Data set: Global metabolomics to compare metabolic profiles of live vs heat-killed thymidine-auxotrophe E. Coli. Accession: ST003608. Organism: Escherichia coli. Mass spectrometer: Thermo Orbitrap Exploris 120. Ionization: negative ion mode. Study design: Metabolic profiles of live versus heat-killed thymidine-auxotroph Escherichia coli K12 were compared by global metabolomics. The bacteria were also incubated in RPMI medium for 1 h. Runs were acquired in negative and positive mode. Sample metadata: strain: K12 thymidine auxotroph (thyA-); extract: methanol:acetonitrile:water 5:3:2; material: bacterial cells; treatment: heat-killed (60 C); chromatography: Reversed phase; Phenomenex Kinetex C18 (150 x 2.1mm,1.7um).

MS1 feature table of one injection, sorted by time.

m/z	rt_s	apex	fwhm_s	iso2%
96.960	90	7.3e4	2	-
158.893	90	8.0e4	3	-
89.024	91	1.7e5	35	-
112.999	91	1.1e5	25	-
80.002	92	1.1e5	7	-
161.894	92	9.0e4	10	-
96.960	92	6.9e4	5	-
103.040	92	1.5e5	1	-
93.021	92	1.5e5	5	-
134.895	92	4.5e5	3	-
141.017	93	4.7e5	3	-
66.010	93	1.5e5	2	-
134.895	94	4.4e5	1	-
158.893	94	7.6e4	2	-
103.040	94	1.6e5	6	-
66.010	94	1.6e5	4	-
163.953	95	1.1e5	3	-
85.004	95	4.5e4	52	-
141.017	96	4.7e5	8	-
118.016	96	6.3e4	6	-
117.929	96	1.6e5	4	-
116.972	96	1.0e5	6	-
201.026	97	9.3e4	57	-
158.893	97	7.5e4	2	-
134.895	97	4.5e5	2	-
80.002	98	9.9e4	3	-
93.021	98	1.4e5	2	-
126.965	98	5.7e5	3	-
127.001	99	3.8e5	7	-
126.965	99	5.5e5	3	-
121.016	99	1.2e5	1	-
158.893	100	6.2e4	5	-
187.098	100	1.8e5	1	-
103.040	100	2.4e5	2	-
266.090	100	5.1e4	1	-
83.025	100	2.6e5	21	-
162.934	101	4.5e4	17	-
134.047	101	4.1e4	1	-
176.950	101	1.1e5	8	-
202.108	101	4.3e4	2	-
208.940	101	4.1e4	13	-
121.030	101	2.1e5	2	-
199.007	101	1.3e5	1	-
182.046	101	5.1e4	1	-
253.061	101	4.8e4	1	-
241.083	101	5.8e4	1	-
237.067	101	4.2e4	1	-
174.955	102	2.4e5	65	-
222.956	102	1.2e5	68	-
247.119	102	7.4e4	1	-
164.072	102	7.3e4	1	-
218.960	102	6.8e4	60	-
186.114	102	3.8e4	1	-
202.987	102	4.3e5	64	-
221.958	102	3.7e5	66	-
207.942	102	1.2e5	61	-
172.994	102	6.6e4	20	-
174.970	102	4.5e4	13	-
145.087	102	3.8e4	4	-
220.960	102	2.6e5	68	-
268.059	102	7.7e4	1	-
255.822	102	3.7e4	6	-
119.963	102	3.7e4	20	-
236.093	102	2.4e5	1	-
116.907	102	2.1e5	2	-
118.904	102	2.0e5	1	-
201.113	102	1.3e5	2	-
672.336	102	8.9e4	1	-
160.897	102	7.0e4	1	-
199.098	102	6.6e4	6	-
120.901	102	6.2e4	2	-
375.166	102	5.6e4	2	-
103.040	103	4.8e5	2	-
273.098	103	1.7e5	2	-
160.939	103	1.1e5	61	-
275.114	103	9.8e4	2	-
99.926	103	6.3e4	6	-
90.934	103	3.8e4	61	-
165.837	103	5.1e5	3	-
259.119	103	2.3e5	2	-
163.953	103	1.3e5	7	-
206.944	103	1.0e5	29	-
163.040	103	3.9e4	2	-
261.134	103	4.4e5	1	-
85.029	103	3.4e5	2	-
187.010	103	1.3e5	9	-
115.921	103	9.1e4	9	-
202.051	103	5.2e4	1	-
657.325	103	3.7e4	1	-
177.968	104	5.0e5	20	-
143.916	104	2.3e5	6	-
135.045	104	1.5e5	2	-
201.026	104	1.3e5	9	-
213.012	104	1.1e5	1	-
257.819	104	4.4e4	5	-
200.129	104	3.8e4	1	-
185.028	104	2.3e5	1	-
232.975	104	1.1e5	65	-
389.182	104	5.4e4	2	-
135.902	104	5.0e4	4	-
171.947	104	4.1e4	4	-
199.025	104	3.9e4	1	-
189.113	104	3.8e4	2	-
217.003	104	4.4e5	26	-
360.239	104	9.0e4	1	-
160.842	104	6.5e4	4	-
149.937	104	3.5e4	8	-
213.880	104	8.7e4	3	-
256.155	104	6.3e4	1	-
227.093	104	4.0e4	6	-
212.020	104	3.9e4	2	-
445.208	104	3.7e4	1	-
207.012	105	3.3e5	1	-
182.010	105	2.5e5	2	-
178.067	105	1.5e5	1	-
106.041	105	1.2e5	5	-
244.997	105	5.9e4	2	-
200.020	105	4.9e4	1	-
227.038	105	4.7e4	2	-
159.939	105	4.4e4	5	-
165.837	105	6.6e5	2	-
145.043	105	5.0e5	2	-
243.124	105	2.0e5	4	-
159.103	105	1.6e5	2	-
287.150	105	1.5e5	2	-
157.087	105	1.4e5	5	-
187.010	105	1.2e5	4	-
231.160	105	7.9e4	4	-
231.124	105	7.6e4	3	-
177.903	105	6.8e4	4	-
209.095	105	6.5e4	1	-
165.019	105	4.1e4	5	-
162.931	105	3.6e4	4	-
236.971	105	4.3e5	70	-
183.103	105	2.4e5	3	-
361.150	105	2.2e5	2	-
185.075	105	1.2e5	2	-
213.015	105	1.0e5	1	-
241.996	105	9.8e4	1	-
183.005	105	9.4e4	2	-
403.197	105	8.9e4	3	-
162.839	105	6.2e4	5	-
371.157	105	5.2e4	1	-
139.113	105	3.8e4	2	-
204.085	105	3.8e4	13	-
242.995	105	3.7e4	2	-
270.171	105	3.5e4	1	-
127.001	105	5.3e5	3	-
279.999	105	9.6e4	2	-
177.092	105	4.8e4	2	-
214.145	106	4.1e5	2	-
461.167	106	9.9e4	2	-
262.033	106	9.1e4	5	-
192.083	106	8.5e4	2	-
295.122	106	6.3e4	1	-
162.842	106	4.7e4	3	-
164.840	106	4.3e4	2	-
93.001	106	9.6e4	3	-
359.974	106	9.1e4	5	-
153.869	106	8.0e4	4	-
173.037	106	7.2e4	3	-
259.155	106	5.2e4	1	-
244.023	106	4.8e4	2	-
347.171	106	4.2e4	2	-
188.972	106	2.5e5	59	-
227.041	106	1.5e5	4	-
315.181	106	9.9e4	2	-
229.108	106	8.7e4	1	-
244.985	106	7.7e4	1	-
209.112	106	6.5e4	3	-
306.991	106	5.6e4	2	-
239.129	107	2.5e5	2	-
385.044	107	1.8e5	2	-
297.171	107	1.6e5	2	-
342.001	107	1.6e5	6	-
100.934	107	1.5e5	8	-
387.166	107	1.5e5	2	-
257.139	107	1.4e5	4	-
213.026	107	1.4e5	2	-
505.208	107	1.3e5	1	-
273.134	107	1.2e5	6	-
171.066	107	1.2e5	3	-
285.134	107	1.1e5	7	-
201.077	107	1.1e5	5	-
315.145	107	8.7e4	1	-
365.122	107	8.5e4	2	-
641.091	107	7.9e4	2	-
275.150	107	7.8e4	2	-
174.122	107	5.7e4	2	-
236.096	107	5.2e5	1	-
383.044	107	2.9e5	2	-
386.042	107	2.8e5	2	-
70.780	107	2.6e5	1	-
85.029	107	2.5e5	1	-
115.040	107	2.3e5	8	-
400.057	107	2.0e5	2	-
335.090	107	1.8e5	2	-
211.098	107	1.7e5	2	-
82.281	107	1.6e5	1	-
541.229	107	1.6e5	1	-
234.064	107	1.5e5	2	-
326.125	107	1.5e5	2	-
322.000	107	1.4e5	5	-
241.057	107	1.3e5	2	-
79.774	107	1.3e5	1	-
373.150	107	1.2e5	3	-
410.031	107	1.2e5	2	-
497.188	107	1.2e5	2	-
101.061	107	1.1e5	3	-
399.059	107	1.1e5	2	-
145.051	107	9.3e4	2	-
235.979	107	9.1e4	13	-
197.020	107	9.0e4	1	-
238.969	107	8.5e4	16	-
73.029	107	8.1e4	2	-
97.041	107	7.0e4	3	-
351.106	107	6.6e4	2	-
212.999	107	6.6e4	2	-
376.013	107	6.4e4	2	-
71.014	107	6.0e4	3	-
134.035	107	5.1e4	4	-
380.051	107	5.3e5	2	-
487.183	107	2.6e5	2	-
325.075	107	2.5e5	1	-
241.574	107	2.1e5	2	-
118.927	107	1.4e5	4	-
259.119	107	1.3e5	3	-
277.059	107	1.3e5	6	-
269.139	107	1.2e5	2	-
213.113	107	1.1e5	8	-
255.124	107	1.1e5	5	-
284.118	107	1.1e5	2	-
382.047	107	1.0e5	4	-
377.076	107	9.7e4	4	-
275.060	107	8.7e4	2	-
345.155	107	8.0e4	11	-
245.103	107	7.9e4	2	-
203.092	107	7.2e4	2	-
161.046	107	6.9e4	6	-
178.966	107	6.2e4	20	-
128.960	107	4.8e4	3	-
257.103	107	4.7e5	4	-
185.082	107	4.0e5	2	-
300.048	107	2.8e5	3	-
417.213	107	2.5e5	1	-
245.139	107	2.4e5	3	-
189.077	107	1.9e5	2	-
412.998	107	1.6e5	2	-
157.069	107	1.4e5	3	-
303.145	107	1.3e5	4	-
192.856	107	1.1e5	7	-
409.988	107	1.1e5	3	-
87.045	107	1.0e5	15	-
144.923	107	8.8e4	8	-
179.071	107	8.1e4	8	-
187.885	107	6.7e4	7	-
103.040	108	4.8e5	7	-
87.009	108	2.6e5	6	-
239.069	108	2.4e5	2	-
169.833	108	2.3e5	1	-
175.080	108	2.2e5	4	-
289.129	108	1.5e5	3	-
356.016	108	1.4e5	5	-
288.083	108	1.2e5	5	-
269.249	108	6.6e4	5	-
265.093	108	1.1e5	6	-
271.119	108	1.0e5	8	-
217.010	108	9.6e4	2	-
381.048	108	9.6e4	6	-
143.071	108	8.2e4	18	-
232.975	108	7.4e4	2	-
414.995	108	7.2e4	3	-
227.092	108	7.0e4	3	-
359.011	108	5.8e4	3	-
185.118	108	6.6e5	5	-
497.167	108	5.4e5	2	-
249.078	108	4.0e5	2	-
173.118	108	3.9e5	5	-
261.026	108	2.5e5	6	-
301.166	108	2.1e5	2	-
151.040	108	1.8e5	7	-
281.088	108	1.7e5	5	-
290.028	108	1.7e5	4	-
242.074	108	1.4e5	6	-
241.108	108	1.4e5	2	-
222.070	108	1.2e5	6	-
321.081	108	1.2e5	5	-
223.101	108	9.9e4	4	-
568.051	108	8.9e4	3	-
363.166	108	7.7e4	2	-
408.990	108	6.8e4	4	-
195.103	108	6.3e4	3	-
305.125	108	5.9e4	2	-
366.165	108	5.8e4	4	-
300.043	108	6.1e5	4	-
117.929	108	6.1e5	5	-
302.073	108	5.2e5	6	-
167.834	108	3.7e5	11	-
255.088	108	3.7e5	2	-
279.048	108	3.4e5	6	-
363.060	108	2.8e5	4	-
519.149	108	2.6e5	2	-
341.003	108	2.0e5	4	-
190.859	108	1.7e5	8	-
351.052	108	1.6e5	4	-
259.155	108	1.4e5	3	-
355.018	108	1.3e5	5	-
99.926	108	1.1e5	4	-
357.025	108	9.4e4	3	-
197.082	108	7.9e4	3	-
291.163	108	7.8e4	2	-
333.969	108	7.7e4	5	-
291.145	108	6.7e4	5	-
71.014	108	6.1e4	2	-
261.135	108	5.6e4	2	-
301.041	109	5.2e5	4	-
89.024	109	3.3e5	18	-
149.061	109	3.0e5	4	-
101.024	109	2.2e5	15	-
434.991	109	1.9e5	3	-
367.032	109	1.7e5	5	-
259.191	109	1.6e5	2	-
346.049	109	1.4e5	9	-
279.127	109	1.4e5	4	-
436.988	109	9.2e4	5	-
153.869	109	8.6e4	2	-
406.130	109	8.0e4	10	-
427.219	109	6.2e4	1	-
377.022	109	5.2e5	5	-
431.229	109	5.2e5	2	-
118.016	109	9.3e4	19	-
177.095	109	9.0e4	6	-
76.969	109	7.5e4	7	-
152.968	109	6.4e4	4	-
229.145	109	5.1e5	2	-
121.030	109	4.9e5	5	-
241.145	109	2.8e5	7	-
444.142	109	2.6e5	5	-
357.977	109	1.9e5	5	-
331.972	109	1.7e5	4	-
223.064	109	1.2e5	6	-
379.018	109	8.5e4	5	-
71.271	109	6.7e4	5	-
127.040	109	6.7e4	2	-
375.202	109	6.4e4	3	-
241.039	109	5.3e4	5	-
223.046	109	4.3e4	1	-
389.182	109	4.1e4	3	-
445.138	109	2.4e5	5	-
115.076	109	2.2e5	8	-
330.974	109	1.2e5	4	-
416.980	109	1.2e5	8	-
225.113	109	1.1e5	4	-
569.201	109	1.1e5	1	-
333.156	109	1.1e5	6	-
357.014	109	9.3e4	6	-
96.020	109	7.9e4	7	-
89.941	109	7.2e4	5	-
72.009	109	4.9e4	1	-
267.073	110	5.5e5	6	-
169.834	110	4.3e5	5	-
118.927	110	2.1e5	4	-
378.021	110	1.1e5	5	-
521.119	110	1.1e5	4	-
267.124	110	9.7e4	3	-
489.147	110	7.8e4	3	-
104.954	110	7.5e4	5	-
159.066	110	7.5e4	3	-
261.098	110	6.9e4	2	-
236.977	110	6.9e4	4	-
96.960	110	6.4e4	2	-
68.764	110	4.1e4	2	-
146.025	110	3.3e5	3	-
318.980	110	2.9e5	2	-
249.153	110	1.9e5	2	-
317.161	110	1.4e5	4	-
222.067	110	1.3e5	5	-
391.198	110	6.6e4	2	-
425.130	110	6.1e4	2	-
164.929	110	5.8e4	4	-
321.156	110	5.7e4	3	-
111.045	110	4.0e4	2	-
215.092	110	3.5e5	2	-
362.970	110	2.1e5	1	-
305.161	110	1.4e5	4	-
307.065	110	1.3e5	6	-
164.839	110	1.2e5	4	-
355.204	110	1.1e5	1	-
336.021	110	1.1e5	7	-
285.075	110	1.1e5	5	-
387.202	110	9.8e4	6	-
197.118	110	6.5e4	5	-
227.129	111	2.6e5	3	-
66.010	111	2.3e5	25	-
365.939	111	9.5e4	4	-
273.171	111	9.5e4	6	-
338.060	111	9.1e4	8	-
136.863	111	8.9e4	2	-
167.837	111	4.8e5	9	-
171.832	111	1.9e5	4	-
